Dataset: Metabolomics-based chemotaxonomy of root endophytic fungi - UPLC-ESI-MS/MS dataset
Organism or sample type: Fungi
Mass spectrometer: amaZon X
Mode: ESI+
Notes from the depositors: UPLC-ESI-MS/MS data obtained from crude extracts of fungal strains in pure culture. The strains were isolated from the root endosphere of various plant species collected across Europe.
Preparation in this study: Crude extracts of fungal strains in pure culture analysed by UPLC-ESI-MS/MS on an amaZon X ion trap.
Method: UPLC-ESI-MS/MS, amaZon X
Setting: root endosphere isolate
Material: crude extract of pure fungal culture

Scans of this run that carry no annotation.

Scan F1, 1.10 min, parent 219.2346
* 199.0876:100%
* 202.8968:43%
* 172.9796:42%
* 175.1170:42%
* 200.0385:41%
* 135.0775:33%
* 172.1092:30%
* 154.0947:29%
* 188.9314:23%
* 192.1467:22%
* 170.9325:22%
* 181.8970:22%
* 154.9984:21%
* 183.0409:20%
* 201.1468:18%
* 193.8347:18%
* 177.0020:17%

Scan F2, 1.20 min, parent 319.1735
* 301.0715:100%
* 283.1246:73%
* 219.0253:44%
* 231.0205:44%
* 299.1716:28%
* 267.0425:21%
* 302.0991:13%
* 249.0705:12%
* 203.0189:11%
* 300.1208:11%
* 257.1064:9%
* 217.0581:8%
* 284.0472:6%
* 205.0146:6%
* 215.0211:5%
* 245.0613:5%
* 255.0850:4%
* 265.0223:4%
* 289.0722:4%
* 233.0296:4%
* 237.9080:4%
* 265.2175:4%

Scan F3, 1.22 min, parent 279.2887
* 219.0002:100%
* 260.0866:41%
* 208.1333:40%
* 219.9914:30%
* 261.0631:26%
* 259.0944:25%
* 209.0382:22%
* 221.1364:18%
* 235.2142:16%
* 175.0540:14%
* 262.0894:13%
* 242.1155:12%
* 181.0892:11%
* 247.1237:11%
* 237.1138:10%
* 259.7733:10%
* 149.0451:10%
* 206.9793:10%
* 115.1343:9%
* 180.1228:9%
* 137.0398:9%
* 121.1626:9%

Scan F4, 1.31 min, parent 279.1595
* 219.0095:100%
* 208.1054:69%
* 259.9131:35%
* 209.0410:31%
* 264.1322:29%
* 259.0526:26%
* 121.1165:25%
* 261.0521:24%
* 167.0737:24%
* 191.0886:22%
* 181.0677:21%
* 207.0613:20%
* 220.0740:17%
* 246.0157:17%
* 149.1249:14%
* 235.1528:14%
* 119.1023:13%
* 211.1424:13%
* 137.0333:13%
* 232.9479:13%
* 234.0388:12%
* 261.9307:12%

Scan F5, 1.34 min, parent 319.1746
* 301.1138:100%
* 283.0955:94%
* 219.0368:51%
* 299.2000:37%
* 231.0127:35%
* 267.0410:24%
* 257.1068:17%
* 300.0574:17%
* 249.0317:16%
* 284.0738:12%
* 273.1556:10%
* 205.0884:10%
* 302.0430:9%
* 203.1163:8%
* 217.1199:7%
* 290.0170:7%
* 265.1544:6%
* 255.1151:6%
* 230.2392:5%
* 181.0554:5%
* 281.1009:5%
* 273.9838:4%

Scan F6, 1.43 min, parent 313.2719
* 296.1798:100%
* 293.1828:96%
* 269.0892:73%
* 123.1014:68%
* 256.0496:66%
* 235.9044:62%
* 295.1802:58%
* 175.1970:56%
* 294.9016:55%
* 135.1378:54%
* 257.1159:54%
* 210.0221:47%
* 252.9846:44%
* 294.2479:42%
* 252.0830:42%
* 268.1116:39%
* 126.1469:39%
* 309.8735:38%
* 293.9060:37%
* 201.1516:37%
* 149.1323:37%
* 194.8970:35%

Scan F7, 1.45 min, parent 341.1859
* 321.2206:100%
* 322.0864:98%
* 323.1232:95%
* 295.0347:74%
* 285.2960:49%
* 247.1337:44%
* 311.9662:38%
* 293.0911:36%
* 300.0536:35%
* 265.0920:34%
* 304.3395:34%
* 205.0850:32%
* 149.0609:31%
* 263.0758:31%
* 251.0844:30%
* 227.0087:30%
* 303.1498:30%
* 304.1019:30%
* 237.0533:29%
* 137.1113:29%
* 133.0217:28%
* 271.9850:27%

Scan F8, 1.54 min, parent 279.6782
* 218.9877:100%
* 208.0451:52%
* 135.1252:48%
* 220.0481:43%
* 261.0516:39%
* 149.1148:22%
* 173.1196:21%
* 159.0745:20%
* 258.0195:19%
* 181.0735:18%
* 245.0658:16%
* 177.0794:15%
* 205.0309:15%
* 243.1052:15%
* 263.8541:15%
* 210.1696:15%
* 137.1253:14%
* 259.9781:14%
* 250.0918:14%
* 144.9776:14%
* 248.0104:14%
* 236.9289:13%

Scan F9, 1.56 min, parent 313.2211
* 219.0494:100%
* 239.1452:84%
* 293.1285:82%
* 177.0597:70%
* 103.0693:46%
* 123.0601:46%
* 295.0849:46%
* 294.0484:45%
* 109.1474:41%
* 277.0815:39%
* 267.0974:38%
* 309.8375:35%
* 251.9534:31%
* 279.1633:30%
* 201.1048:30%
* 301.8966:27%
* 275.9260:25%
* 311.0554:24%
* 275.1525:24%
* 237.0587:23%
* 300.3044:23%
* 259.1469:23%

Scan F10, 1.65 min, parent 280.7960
* 147.0641:100%
* 220.0520:33%
* 208.0263:21%
* 180.0395:21%
* 263.1713:14%
* 177.0679:13%
* 219.0409:12%
* 121.1525:11%
* 261.0872:10%
* 149.1141:10%
* 249.1646:9%
* 173.1176:9%
* 262.1152:9%
* 235.0397:8%
* 181.0830:8%
* 145.0090:8%
* 243.1492:7%
* 153.0354:7%
* 159.0100:7%
* 205.0124:7%
* 260.8448:6%
* 237.1424:6%

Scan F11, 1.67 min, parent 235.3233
* 219.0753:100%
* 189.9231:95%
* 216.1430:85%
* 173.0695:70%
* 217.0901:66%
* 191.1378:57%
* 189.1986:57%
* 207.0147:55%
* 159.0145:46%
* 175.1167:45%
* 205.1554:42%
* 204.9321:36%
* 215.0922:31%
* 177.0468:30%
* 202.9522:25%
* 199.0925:23%
* 174.1550:23%
* 135.0036:21%
* 193.0901:21%
* 170.9907:20%
* 198.1154:19%
* 157.8808:18%

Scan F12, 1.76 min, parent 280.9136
* 147.0791:100%
* 180.0531:74%
* 220.0650:72%
* 208.0706:56%
* 219.0288:50%
* 263.1976:43%
* 261.1131:40%
* 243.1965:29%
* 149.0496:28%
* 220.9855:27%
* 137.0223:25%
* 121.1328:22%
* 123.1062:20%
* 245.1579:20%
* 135.1627:19%
* 262.1601:17%
* 177.1328:17%
* 232.9691:16%
* 235.0222:14%
* 207.0548:13%
* 241.0934:13%
* 238.1327:13%

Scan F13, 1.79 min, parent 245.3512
* 120.0733:100%
* 215.1111:87%
* 226.0604:71%
* 227.0983:71%
* 186.2143:69%
* 217.1372:62%
* 235.9269:51%
* 187.1290:47%
* 225.0670:47%
* 222.8424:45%
* 201.2407:45%
* 229.8094:39%
* 199.1084:32%
* 241.9086:28%
* 130.9902:24%
* 236.1661:23%
* 213.8969:23%
* 129.1705:23%
* 214.1219:22%
* 189.1436:21%
* 134.9019:19%
* 135.1090:19%

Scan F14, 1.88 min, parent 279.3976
* 219.0070:100%
* 177.1262:26%
* 260.0715:26%
* 208.0777:26%
* 220.0853:23%
* 149.1278:22%
* 243.1395:20%
* 262.1135:18%
* 254.9587:15%
* 207.0047:15%
* 115.0855:14%
* 163.0757:13%
* 180.9821:12%
* 123.0596:12%
* 253.2699:12%
* 261.2321:12%
* 173.1508:11%
* 135.0761:11%
* 251.1838:10%
* 164.1812:10%
* 259.1542:10%
* 182.1053:10%

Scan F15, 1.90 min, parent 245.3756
* 120.1316:100%
* 217.0751:77%
* 226.9805:41%
* 215.9041:35%
* 134.9563:35%
* 225.0481:35%
* 226.1786:30%
* 228.9113:28%
* 189.1763:28%
* 221.9015:21%
* 202.0341:20%
* 215.0912:20%
* 212.9622:19%
* 184.1374:19%
* 181.1518:16%
* 193.2426:16%
* 199.0605:16%
* 180.9788:16%
* 136.1000:14%
* 197.0501:13%
* 176.1266:13%
* 130.0221:12%

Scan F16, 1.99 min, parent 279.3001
* 208.0673:100%
* 219.0662:94%
* 260.1653:39%
* 149.1146:33%
* 219.9611:33%
* 233.9953:31%
* 261.0376:27%
* 109.1010:26%
* 252.2201:25%
* 121.1396:24%
* 235.1751:20%
* 207.0415:20%
* 261.2210:20%
* 220.1507:18%
* 107.1372:17%
* 180.1210:17%
* 133.0863:17%
* 163.0341:16%
* 238.0224:16%
* 135.1475:16%
* 221.0969:15%
* 259.8010:15%

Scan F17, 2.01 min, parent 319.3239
* 301.0820:100%
* 283.0748:96%
* 218.9940:40%
* 302.1319:29%
* 230.9866:28%
* 299.2139:26%
* 300.0972:17%
* 267.0319:17%
* 249.0164:15%
* 211.1227:11%
* 257.1460:10%
* 273.0107:8%
* 252.3165:8%
* 205.1563:8%
* 216.9937:7%
* 265.1096:7%
* 181.0918:6%
* 284.1491:6%
* 255.1366:5%
* 220.0320:5%
* 283.9201:5%
* 314.9919:5%

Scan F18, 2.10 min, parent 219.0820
* 173.0874:100%
* 201.0530:69%
* 199.0490:66%
* 190.9706:49%
* 106.0541:45%
* 140.9720:37%
* 133.0967:33%
* 192.1468:31%
* 177.8991:28%
* 212.1577:27%

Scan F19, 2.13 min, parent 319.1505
* 301.1328:100%
* 283.0562:89%
* 219.0155:58%
* 299.1307:57%
* 231.0261:52%
* 300.0616:22%
* 267.1535:20%
* 302.1100:20%
* 257.1022:14%
* 284.0485:14%
* 286.9716:13%
* 300.2144:11%
* 273.0858:11%
* 217.0166:10%
* 187.1284:10%
* 210.9870:9%
* 249.0349:9%
* 218.1002:8%
* 214.9932:8%
* 304.9582:8%
* 205.1519:8%
* 203.0566:8%

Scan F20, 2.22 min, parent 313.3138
* 294.1600:100%
* 257.2732:85%
* 293.1490:50%
* 295.2200:48%
* 237.1067:39%
* 296.0903:37%
* 269.9171:36%
* 303.8871:31%
* 219.2013:29%
* 294.8548:28%
* 227.0842:26%
* 267.2263:24%
* 269.0891:23%
* 220.0627:22%
* 271.7555:21%
* 310.2114:19%
* 239.0218:19%
* 167.1581:19%
* 178.0842:18%
* 244.0713:17%
* 160.9415:15%
* 199.1119:15%

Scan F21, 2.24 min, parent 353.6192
* 307.1122:100%
* 334.1400:40%
* 308.1227:16%
* 219.0215:15%
* 335.1567:13%
* 336.8853:6%
* 317.0920:6%
* 215.0108:6%
* 284.9815:5%
* 335.9631:4%
* 212.1339:4%
* 319.0231:4%
* 332.8471:4%
* 337.9416:4%
* 288.9681:4%
* 295.8403:4%
* 317.9131:4%
* 291.0497:3%
* 340.0268:3%
* 312.1446:3%
* 326.2561:3%
* 342.1168:3%

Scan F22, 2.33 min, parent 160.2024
* 141.9783:100%
* 115.0817:44%
* 140.0576:22%
* 139.0707:18%
* 107.0736:13%
* 140.9062:12%
* 132.0513:10%
* 118.0446:9%

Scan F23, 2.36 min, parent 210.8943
* 191.0543:100%
* 193.9968:36%
* 135.1208:26%
* 150.0750:21%
* 191.9988:21%
* 155.0844:19%
* 193.1320:17%
* 181.1169:17%
* 102.9909:15%
* 198.8029:12%
* 208.9593:11%
* 140.9908:10%

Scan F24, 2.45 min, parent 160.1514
* 141.9044:100%
* 115.0086:26%
* 141.0297:17%
* 128.8911:17%
* 158.0530:11%

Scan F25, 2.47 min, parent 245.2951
* 135.0539:100%
* 120.1196:78%
* 225.1015:59%
* 227.1440:54%
* 217.0257:49%
* 215.1084:44%
* 143.9964:32%
* 172.8537:29%
* 200.9582:28%
* 208.9201:24%
* 136.0339:23%
* 221.8318:23%
* 122.9307:22%
* 187.2029:21%
* 201.1029:21%
* 241.8656:19%
* 209.1554:19%
* 197.1252:18%
* 132.1566:18%
* 207.9147:15%
* 231.0863:15%

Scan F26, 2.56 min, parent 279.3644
* 219.0192:100%
* 208.0753:49%
* 177.0990:37%
* 207.0922:30%
* 259.9600:29%
* 149.1538:27%
* 220.0545:26%
* 261.0957:24%
* 209.0833:20%
* 243.1788:20%
* 121.0211:20%
* 131.1230:19%
* 171.1678:16%
* 163.1976:14%
* 263.0459:13%
* 260.1353:13%
* 167.0837:13%
* 191.0767:13%
* 241.0931:12%
* 234.0028:12%
* 138.1103:12%
* 259.0695:11%

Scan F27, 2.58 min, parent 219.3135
* 170.9616:100%
* 203.0162:93%
* 216.9515:77%
* 172.8909:76%
* 144.9906:71%
* 121.0797:70%
* 199.0275:68%
* 140.9804:59%
* 191.0596:58%
* 189.0243:57%
* 209.1468:52%
* 207.9592:42%
* 201.9902:39%
* 159.1747:38%

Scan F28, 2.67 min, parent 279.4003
* 218.9900:100%
* 260.0971:58%
* 208.1010:58%
* 220.0537:50%
* 260.9834:42%
* 135.0628:33%
* 163.1712:26%
* 181.1075:23%
* 121.0719:21%
* 209.0515:21%
* 233.0547:20%
* 262.1324:18%
* 147.0938:18%
* 177.1122:17%
* 241.9933:17%
* 235.0051:16%
* 237.1195:16%
* 231.9965:16%
* 207.1165:14%
* 247.0496:13%
* 115.1400:13%
* 251.9400:12%

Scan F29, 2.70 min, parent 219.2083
* 190.9990:100%
* 201.0403:77%
* 189.0618:75%
* 202.0299:58%
* 161.1002:43%
* 191.1181:43%
* 202.2241:36%
* 160.1156:29%
* 177.0154:29%
* 172.0565:24%
* 199.0509:21%
* 172.9456:21%
* 170.9909:19%
* 199.9746:19%
* 198.0843:18%

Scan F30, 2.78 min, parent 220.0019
* 202.1236:100%
* 161.1195:87%
* 191.0647:15%
* 174.2093:9%
* 218.0553:8%
* 202.9330:6%
* 177.1737:6%
* 181.8342:5%
* 200.9990:5%
* 129.1166:5%
* 160.0883:4%
* 146.1154:4%
* 178.0681:4%
* 192.9061:4%

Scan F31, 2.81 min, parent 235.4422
* 218.9922:100%
* 189.9715:95%
* 206.9427:91%
* 217.0171:56%
* 216.0659:47%
* 173.1156:23%
* 189.0166:21%
* 205.9383:21%
* 191.1029:20%
* 205.0802:20%
* 147.0454:18%
* 175.0169:18%
* 175.2025:17%
* 193.9290:16%
* 203.1059:15%
* 219.9523:15%
* 176.1129:15%
* 203.9596:14%
* 190.8718:14%
* 227.2411:13%
* 135.1039:13%
* 232.9092:12%

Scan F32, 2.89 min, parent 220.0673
* 202.0950:100%
* 161.0505:54%
* 159.0589:26%
* 188.9696:16%
* 133.0615:14%
* 167.0218:12%
* 206.1780:11%
* 200.9578:10%
* 160.0341:10%
* 176.9307:9%
* 207.9288:9%
* 215.7718:9%
* 171.8969:8%

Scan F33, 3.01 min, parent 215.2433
* 197.0187:100%
* 100.1125:6%
* 123.0176:6%
* 138.8803:6%
* 131.0530:5%
* 195.1334:5%
* 196.0557:4%
* 115.0843:4%
* 167.1468:4%
* 186.9691:4%
* 177.1483:4%
* 139.1804:3%
* 169.1667:3%
* 199.0840:3%
* 127.0532:2%
* 184.9764:2%

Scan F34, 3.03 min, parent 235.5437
* 219.0410:100%
* 189.9265:98%
* 191.1568:38%
* 217.0421:35%
* 203.8793:34%
* 189.0574:27%
* 205.9806:26%
* 220.0448:25%
* 207.1024:24%
* 135.1651:21%
* 199.1091:18%
* 193.9109:17%
* 167.8097:15%
* 217.1892:15%
* 216.0725:14%
* 194.1875:13%
* 159.0788:13%
* 158.0453:13%
* 209.8691:13%
* 147.9092:12%
* 174.0216:11%
* 193.0483:11%

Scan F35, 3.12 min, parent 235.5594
* 219.0154:100%
* 175.1175:57%
* 217.1158:53%
* 189.9297:45%
* 216.1436:31%
* 189.0947:27%
* 177.9404:16%
* 191.0148:16%
* 170.9833:12%
* 176.0947:12%
* 206.9513:12%
* 187.2256:11%
* 181.0845:11%
* 192.9555:10%
* 147.1383:9%
* 157.9899:8%
* 163.1076:8%
* 136.1746:8%
* 193.8944:8%
* 204.9441:8%
* 219.9625:7%
* 173.1821:7%

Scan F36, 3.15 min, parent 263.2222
* 243.0783:100%
* 245.1909:76%
* 150.0915:49%
* 235.0448:37%
* 157.9722:33%
* 244.0274:32%
* 175.8968:28%
* 189.9214:26%
* 231.0420:26%
* 252.1563:25%
* 234.0051:23%
* 222.9964:21%
* 148.0044:20%
* 203.9173:19%
* 136.1114:19%
* 219.2055:19%
* 217.8274:18%
* 204.9411:17%
* 231.9867:17%
* 246.7719:17%
* 233.0870:16%
* 208.9836:16%

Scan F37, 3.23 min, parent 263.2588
* 165.0395:100%
* 235.0603:79%
* 201.0536:40%
* 243.1095:30%
* 166.0691:26%
* 245.1825:24%
* 243.9754:23%
* 150.1017:18%
* 233.9917:17%
* 202.9915:15%
* 176.0754:15%
* 203.8471:14%
* 226.9852:14%
* 191.0011:13%
* 217.9057:13%
* 116.0884:13%
* 244.9816:12%
* 219.0732:12%
* 138.9941:12%
* 247.0432:10%
* 157.9477:10%
* 187.9174:10%

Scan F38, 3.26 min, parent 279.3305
* 219.0262:100%
* 208.0769:91%
* 219.9898:48%
* 243.1145:43%
* 260.2419:29%
* 256.0412:27%
* 261.2226:26%
* 121.0808:25%
* 149.0936:23%
* 259.9898:22%
* 166.1135:21%
* 237.9122:21%
* 235.2494:20%
* 177.1161:20%
* 233.0765:20%
* 239.1703:19%
* 223.1085:19%
* 248.7719:18%
* 246.9930:16%
* 210.0459:15%
* 116.0530:15%
* 275.3369:15%

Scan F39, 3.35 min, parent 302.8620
* 283.0764:100%
* 206.0139:28%
* 284.0715:20%
* 285.1094:14%
* 265.0964:10%
* 223.1019:4%
* 272.9907:4%
* 280.7755:3%

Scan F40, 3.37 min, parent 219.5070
* 201.0614:100%
* 159.1293:87%
* 177.0924:42%
* 175.0595:25%
* 146.9601:23%
* 199.0711:18%
* 135.0800:17%
* 187.0217:13%

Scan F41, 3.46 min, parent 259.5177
* 223.0184:100%
* 241.0289:68%
* 188.0498:68%
* 196.9770:62%
* 232.0290:32%
* 173.1549:30%
* 187.0994:27%
* 231.1101:27%
* 159.0849:26%
* 239.9367:25%
* 240.0972:21%
* 212.0654:21%
* 238.8375:20%
* 190.0923:20%
* 241.7553:20%
* 129.0933:19%
* 120.1432:19%
* 167.9935:19%
* 249.0388:18%
* 197.7683:17%
* 232.9627:16%
* 145.1391:16%

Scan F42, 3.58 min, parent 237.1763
* 193.0038:100%
* 149.0112:63%
* 137.0962:62%
* 139.0705:46%
* 111.0727:30%
* 191.0146:27%
* 145.0418:24%
* 164.9978:19%
* 173.0524:18%
* 147.0175:12%
* 207.0221:11%
* 177.0100:10%
* 175.0662:9%
* 219.0230:9%
* 109.0181:9%
* 167.0482:9%
* 194.9851:8%
* 163.0592:8%
* 127.0532:7%
* 201.2008:7%
* 151.0218:7%
* 119.0669:6%

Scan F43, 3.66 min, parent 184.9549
* 125.1157:100%
* 111.1464:39%
* 161.9261:25%
* 167.0523:25%

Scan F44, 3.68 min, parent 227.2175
* 183.0536:100%
* 207.0791:10%
* 209.0901:9%
* 151.1439:7%
* 184.0771:5%
* 167.0704:4%
* 197.1493:3%
* 166.0404:3%
* 181.1409:3%
* 185.0924:2%
* 165.0505:2%
* 155.0862:2%

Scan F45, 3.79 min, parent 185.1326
* 138.9880:100%
* 159.9806:90%
* 141.8784:58%
* 127.0844:57%
* 111.0843:49%
* 167.2096:48%
* 164.8978:45%
* 144.0215:31%

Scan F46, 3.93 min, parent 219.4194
* 201.1461:100%
* 177.1028:30%
* 159.0923:13%
* 173.1461:12%
* 145.1345:12%
* 121.1024:6%
* 109.1332:4%
* 178.1159:4%
* 131.0833:4%
* 175.0549:3%
* 189.2096:2%
* 113.1339:2%
* 191.0410:2%
* 135.0312:2%

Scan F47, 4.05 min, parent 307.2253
* 277.0444:100%
* 289.0653:45%
* 205.0237:34%
* 286.9758:25%
* 278.0873:17%
* 206.0105:13%
* 263.0433:11%
* 262.0245:7%
* 243.2682:6%
* 231.1439:5%
* 190.1050:5%
* 207.0534:4%
* 290.0267:4%
* 187.0930:4%
* 268.9905:4%
* 244.0217:4%
* 264.0051:4%
* 234.2623:4%
* 288.1206:4%
* 270.9009:3%
* 295.9909:3%
* 251.9906:3%

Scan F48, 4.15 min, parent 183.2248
* 137.1468:100%
* 125.0201:76%
* 159.9592:56%
* 166.0530:49%
* 132.9136:49%
* 141.8340:37%
* 165.1134:35%

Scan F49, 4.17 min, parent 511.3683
* 493.0471:100%
* 494.0485:94%
* 469.1051:84%
* 467.1712:80%
* 491.4083:50%
* 500.9898:49%
* 473.0591:47%
* 475.0369:44%
* 479.9931:42%
* 467.4117:40%
* 473.9399:38%
* 323.1066:36%
* 491.9020:35%
* 453.0521:34%
* 494.9830:34%
* 501.5765:34%
* 500.0531:32%
* 385.1100:31%
* 477.2113:26%
* 492.4401:26%
* 301.1098:26%
* 495.1943:26%

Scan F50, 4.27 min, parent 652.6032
* 440.2031:100%
* 244.0889:71%
* 409.2286:11%
* 441.2039:11%
* 245.1450:8%
* 589.1798:4%
* 374.8977:3%
* 642.8141:3%
* 439.6678:3%
* 519.0641:3%
* 441.3566:2%
* 537.9894:2%

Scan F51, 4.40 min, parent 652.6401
* 440.2136:100%
* 244.0935:71%
* 441.2720:26%
* 409.2611:19%
* 245.0907:18%
* 427.2244:12%
* 367.0339:11%
* 615.1553:11%
* 577.1917:9%
* 632.5534:9%
* 604.9802:8%
* 616.1365:7%
* 457.0229:7%
* 381.2707:6%
* 642.5317:6%
* 563.0442:6%
* 413.1868:6%
* 615.4674:6%
* 324.8809:5%
* 304.0222:5%
* 589.1302:5%
* 635.3030:5%

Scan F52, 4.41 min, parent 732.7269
* 714.3519:100%
* 715.3474:43%
* 716.4200:11%
* 406.3237:6%
* 714.5955:3%
* 568.2342:2%

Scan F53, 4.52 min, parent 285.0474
* 183.0424:100%
* 225.1068:83%
* 195.0539:67%
* 267.0902:61%
* 139.0838:34%
* 197.0533:31%
* 207.0826:29%
* 169.1038:23%
* 265.0770:16%
* 167.0563:14%
* 205.0689:14%
* 253.0730:14%
* 221.0647:11%
* 223.0669:10%
* 208.0959:7%
* 225.9994:5%
* 196.1435:5%
* 235.0622:5%
* 249.0537:5%
* 184.0685:5%
* 237.1319:5%
* 241.0778:4%

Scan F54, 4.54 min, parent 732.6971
* 714.3877:100%
* 715.3353:44%
* 716.3111:13%
* 712.2723:10%
* 406.2610:6%
* 713.2900:5%
* 712.9443:5%
* 388.2223:5%
* 684.9730:5%
* 568.2577:5%
* 694.9901:4%
* 687.1367:4%
* 713.5403:4%
* 699.4370:4%
* 696.3182:3%
* 692.0912:3%
* 614.6860:3%
* 698.3375:3%
* 666.9185:3%
* 695.9734:3%
* 714.9300:3%
* 407.2576:3%

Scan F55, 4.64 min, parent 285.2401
* 237.0781:100%
* 267.0673:14%
* 183.0500:13%
* 238.0780:13%
* 207.0675:13%
* 225.1015:11%
* 195.0627:9%
* 219.0783:7%
* 197.0684:5%
* 181.0960:3%
* 265.0825:3%
* 139.0485:3%
* 249.0691:3%
* 223.0076:2%

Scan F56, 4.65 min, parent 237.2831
* 219.0743:100%
* 205.0507:54%
* 217.1329:54%
* 141.0742:26%
* 191.1573:20%
* 195.1769:19%
* 121.0943:14%
* 211.0401:13%
* 179.0738:11%
* 201.2230:10%
* 149.0590:10%
* 161.0907:10%
* 189.1927:9%
* 187.1153:9%
* 163.0236:8%
* 175.1555:8%
* 209.0222:8%
* 128.9594:7%
* 146.0992:7%
* 208.0992:7%
* 131.1153:7%
* 193.0490:7%

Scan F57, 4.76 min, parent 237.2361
* 219.0570:100%
* 191.0710:21%
* 193.0721:17%
* 175.1350:11%
* 201.1164:10%
* 204.9960:10%
* 217.1462:9%
* 177.1255:4%
* 147.1732:4%
* 189.0325:4%
* 165.1393:4%
* 211.8976:3%
* 218.0701:3%
* 106.9317:3%
* 141.1039:3%
* 161.1533:3%
* 137.0585:2%
* 220.0215:2%
* 221.0216:2%
* 163.0822:2%
* 173.1503:2%
* 138.1157:2%

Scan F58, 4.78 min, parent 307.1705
* 287.0823:100%
* 289.0428:93%
* 243.0008:73%
* 275.0352:60%
* 259.0465:57%
* 227.1286:50%
* 234.9500:48%
* 260.9317:45%
* 288.1072:35%
* 292.8350:33%
* 268.9991:29%
* 246.2567:29%
* 268.1640:27%
* 296.0569:27%
* 217.0964:27%
* 221.0553:27%
* 285.7132:23%
* 235.2478:21%
* 287.7107:20%
* 209.1117:20%
* 231.2093:20%
* 271.0218:20%

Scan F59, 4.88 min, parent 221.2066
* 111.0762:100%
* 201.1861:59%
* 153.0205:44%
* 190.9319:24%
* 191.1741:20%
* 193.0084:19%
* 192.0264:12%
* 177.0082:12%
* 178.9039:11%
* 122.0713:11%
* 137.0347:9%
* 202.1777:9%
* 119.0836:7%
* 187.0221:6%
* 165.0207:6%
* 159.0829:3%
* 179.0668:3%

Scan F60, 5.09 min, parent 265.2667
* 168.0981:100%
* 256.0514:37%
* 223.0640:10%
* 257.0065:7%
* 203.0376:7%
* 207.1149:6%
* 244.9907:5%
* 139.0737:5%
* 255.1036:4%
* 235.0557:4%
* 246.0417:4%
* 167.0622:3%
* 209.1172:3%
* 169.0041:3%
* 246.9734:3%
* 177.0313:3%
* 233.1373:3%
* 219.0169:2%
* 204.8377:2%
* 191.0560:2%
* 181.1468:2%
* 175.1436:2%

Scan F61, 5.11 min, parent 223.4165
* 205.0829:100%
* 179.1005:24%
* 147.1180:14%
* 191.0460:12%
* 177.1006:9%
* 173.0713:9%
* 181.1052:5%
* 206.0696:4%
* 119.1084:3%
* 145.0826:3%
* 135.0753:3%
* 151.1636:2%
* 153.0720:2%

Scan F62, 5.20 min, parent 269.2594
* 251.0988:100%
* 209.0651:79%
* 207.0494:52%
* 225.0662:41%
* 141.1076:40%
* 233.0682:25%
* 165.0775:20%
* 219.0772:14%
* 181.1141:11%
* 205.0536:10%
* 175.1010:9%
* 173.0359:9%
* 179.0867:8%
* 174.0755:8%
* 191.0444:8%
* 177.0739:6%
* 163.1721:6%
* 252.1358:6%
* 249.0719:6%
* 193.1124:6%
* 189.1599:5%
* 139.0571:4%

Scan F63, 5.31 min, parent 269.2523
* 251.0775:100%
* 209.1183:68%
* 207.0773:50%
* 185.0859:48%
* 233.0770:32%
* 141.0612:25%
* 225.1192:24%
* 219.0790:21%
* 205.0847:18%
* 139.0370:18%
* 249.1031:16%
* 183.0592:15%
* 223.0523:14%
* 165.1065:13%
* 181.1219:10%
* 167.0920:9%
* 111.1145:7%
* 221.0640:7%
* 175.0615:6%
* 173.0907:6%
* 195.0727:6%
* 252.1157:6%
